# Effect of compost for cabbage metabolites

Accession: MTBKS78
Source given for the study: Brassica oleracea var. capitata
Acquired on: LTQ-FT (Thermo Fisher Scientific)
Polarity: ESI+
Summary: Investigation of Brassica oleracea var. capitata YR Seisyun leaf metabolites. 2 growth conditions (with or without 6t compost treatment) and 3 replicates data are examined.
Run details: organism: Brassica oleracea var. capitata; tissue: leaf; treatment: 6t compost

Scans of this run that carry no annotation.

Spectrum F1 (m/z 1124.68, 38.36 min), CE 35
994.59 | 7.50
995.63 | 5.95
1037.78 | 2.84
1038.71 | 2.94
1065.63 | 72.22
1066.64 | 100.00
1095.56 | 2.35
1096.73 | 3.71
1105.66 | 16.70
1106.71 | 24.45

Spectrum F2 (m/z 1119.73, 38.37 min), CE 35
657.67 | 13.75
877.89 | 100.00
962.78 | 14.62
1065.53 | 38.82

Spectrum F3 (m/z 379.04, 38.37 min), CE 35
310.13 | 39.16
311.01 | 100.00

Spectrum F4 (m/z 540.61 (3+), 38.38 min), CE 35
317.72 | 51.22
407.61 | 64.94
431.46 | 43.80
441.35 | 47.85
466.39 | 59.67
470.65 | 53.61
472.03 | 67.33
494.68 | 100.00
497.85 | 70.26
612.00 | 64.31

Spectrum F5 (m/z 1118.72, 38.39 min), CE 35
524.17 | 40.28
549.34 | 92.63
667.57 | 56.69
781.46 | 100.00
787.28 | 93.85
852.32 | 62.65
863.47 | 35.86
1020.39 | 40.19
1075.20 | 46.14
1099.36 | 89.55

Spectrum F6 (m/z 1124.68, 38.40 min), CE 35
994.59 | 6.70
995.71 | 6.07
1037.66 | 3.83
1038.77 | 3.37
1065.63 | 100.00
1066.65 | 88.23
1095.63 | 3.23
1096.64 | 3.35
1105.68 | 22.33
1106.65 | 23.58

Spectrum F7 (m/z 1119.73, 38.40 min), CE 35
422.16 | 61.23
673.09 | 36.65
810.96 | 98.29
828.48 | 100.00
836.90 | 33.64
877.78 | 40.55
914.65 | 49.51
1075.72 | 49.12
1087.63 | 39.48
1101.80 | 63.57

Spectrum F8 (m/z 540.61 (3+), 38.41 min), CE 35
240.45 | 15.37
337.16 | 15.26
397.83 | 13.79
413.13 | 15.33
428.46 | 15.72
508.30 | 15.72
512.29 | 29.32
522.49 | 29.17
523.12 | 33.52
736.42 | 100.00

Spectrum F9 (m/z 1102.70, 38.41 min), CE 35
485.31 | 19.41
486.28 | 14.04
647.28 | 30.93
648.25 | 12.94
665.26 | 100.00
666.39 | 40.09
892.46 | 13.13
1044.43 | 12.04
1083.54 | 19.81
1084.56 | 27.78

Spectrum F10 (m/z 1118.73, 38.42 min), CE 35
373.00 | 72.46
487.20 | 42.92
665.06 | 52.59
734.42 | 67.68
745.22 | 35.62
816.23 | 86.23
881.26 | 53.32
956.47 | 100.00
1091.35 | 75.05
1101.54 | 40.53

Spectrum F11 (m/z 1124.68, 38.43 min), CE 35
994.54 | 5.82
995.66 | 6.22
1037.68 | 2.84
1038.76 | 3.22
1065.67 | 82.96
1066.65 | 100.00
1095.68 | 2.94
1096.75 | 4.56
1105.70 | 19.98
1106.67 | 26.83

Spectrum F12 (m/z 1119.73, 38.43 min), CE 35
469.14 | 56.20
549.31 | 35.18
773.73 | 39.16
777.09 | 81.20
785.73 | 37.26
868.28 | 31.35
939.52 | 92.72
957.71 | 100.00
1091.32 | 39.92
1092.85 | 51.46

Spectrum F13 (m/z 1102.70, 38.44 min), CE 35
485.32 | 24.96
486.30 | 22.46
647.35 | 28.37
648.42 | 14.36
665.29 | 100.00
666.38 | 62.60
892.40 | 11.26
1044.40 | 18.80
1083.60 | 13.66
1084.55 | 31.10

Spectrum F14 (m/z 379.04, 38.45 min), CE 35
309.99 | 29.59
311.01 | 100.00

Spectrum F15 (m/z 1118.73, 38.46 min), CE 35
501.38 | 40.43
681.62 | 66.02
795.57 | 38.79
886.71 | 76.56
955.25 | 100.00
956.09 | 27.54
1100.65 | 89.65

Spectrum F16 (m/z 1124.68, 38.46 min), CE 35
994.61 | 7.40
995.71 | 6.49
1037.74 | 2.75
1038.67 | 3.99
1065.70 | 85.89
1066.66 | 100.00
1095.67 | 3.13
1096.71 | 3.46
1105.65 | 20.20
1106.67 | 26.46

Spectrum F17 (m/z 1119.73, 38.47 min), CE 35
463.38 | 44.60
532.48 | 34.01
610.29 | 53.17
648.35 | 49.76
725.07 | 75.93
779.52 | 100.00
781.30 | 33.59
790.06 | 72.66
838.07 | 41.28
1091.43 | 58.25

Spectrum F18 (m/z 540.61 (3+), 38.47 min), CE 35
198.23 | 9.22
264.90 | 8.75
349.26 | 6.21
419.76 | 16.88
472.82 | 15.52
496.42 | 16.24
497.68 | 25.29
509.58 | 34.96
523.43 | 24.41
736.49 | 100.00

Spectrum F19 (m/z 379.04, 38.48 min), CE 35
310.05 | 37.52
310.97 | 100.00

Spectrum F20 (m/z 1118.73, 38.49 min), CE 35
374.40 | 21.84
653.30 | 28.10
808.36 | 8.73
840.42 | 11.17
860.37 | 10.34
914.61 | 33.79
954.51 | 25.73
956.52 | 100.00
966.77 | 13.59

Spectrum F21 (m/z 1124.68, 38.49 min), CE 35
994.57 | 6.05
995.64 | 7.87
1037.79 | 2.76
1038.73 | 3.29
1065.63 | 94.58
1066.66 | 100.00
1095.73 | 3.33
1096.66 | 2.55
1105.67 | 18.91
1106.62 | 26.22

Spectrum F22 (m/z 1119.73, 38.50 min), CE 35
666.07 | 21.51
782.16 | 17.19
782.96 | 15.19
796.55 | 15.95
867.67 | 13.46
876.07 | 16.71
1073.33 | 14.62
1075.76 | 37.13
1092.00 | 100.00
1101.67 | 67.53

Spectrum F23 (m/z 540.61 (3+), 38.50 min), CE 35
271.20 | 27.29
277.11 | 59.47
426.54 | 26.27
441.32 | 58.35
508.07 | 32.52
508.98 | 79.54
522.37 | 57.18
532.32 | 100.00
736.36 | 76.17
737.98 | 38.62

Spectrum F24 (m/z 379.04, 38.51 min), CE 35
310.01 | 31.20
311.02 | 100.00

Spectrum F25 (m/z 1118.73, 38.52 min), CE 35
361.19 | 83.84
555.21 | 32.50
827.47 | 100.00
1036.07 | 35.18

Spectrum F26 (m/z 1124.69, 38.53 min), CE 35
994.66 | 8.06
995.63 | 7.17
1037.68 | 3.23
1038.76 | 3.90
1065.72 | 100.00
1066.65 | 99.07
1095.66 | 3.59
1096.66 | 3.46
1105.73 | 22.08
1106.67 | 25.56

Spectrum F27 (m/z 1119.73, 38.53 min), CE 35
501.19 | 19.96
779.44 | 21.08
813.07 | 50.44
957.62 | 29.88
998.09 | 23.16
1005.49 | 47.00
1022.80 | 18.32
1075.57 | 34.16
1092.79 | 69.68
1101.02 | 100.00

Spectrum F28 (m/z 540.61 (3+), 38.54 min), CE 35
232.19 | 17.79
268.47 | 18.69
387.24 | 20.95
410.23 | 14.66
450.54 | 46.90
475.82 | 52.20
498.00 | 23.84
519.97 | 15.95
523.33 | 40.70
736.33 | 100.00

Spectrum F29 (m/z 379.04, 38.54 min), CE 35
310.13 | 39.50
311.04 | 100.00

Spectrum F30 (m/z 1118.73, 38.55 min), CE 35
363.22 | 100.00
382.63 | 38.57
486.56 | 75.15
636.52 | 78.42
861.81 | 80.62
956.46 | 69.14
989.03 | 80.57
1060.78 | 77.69
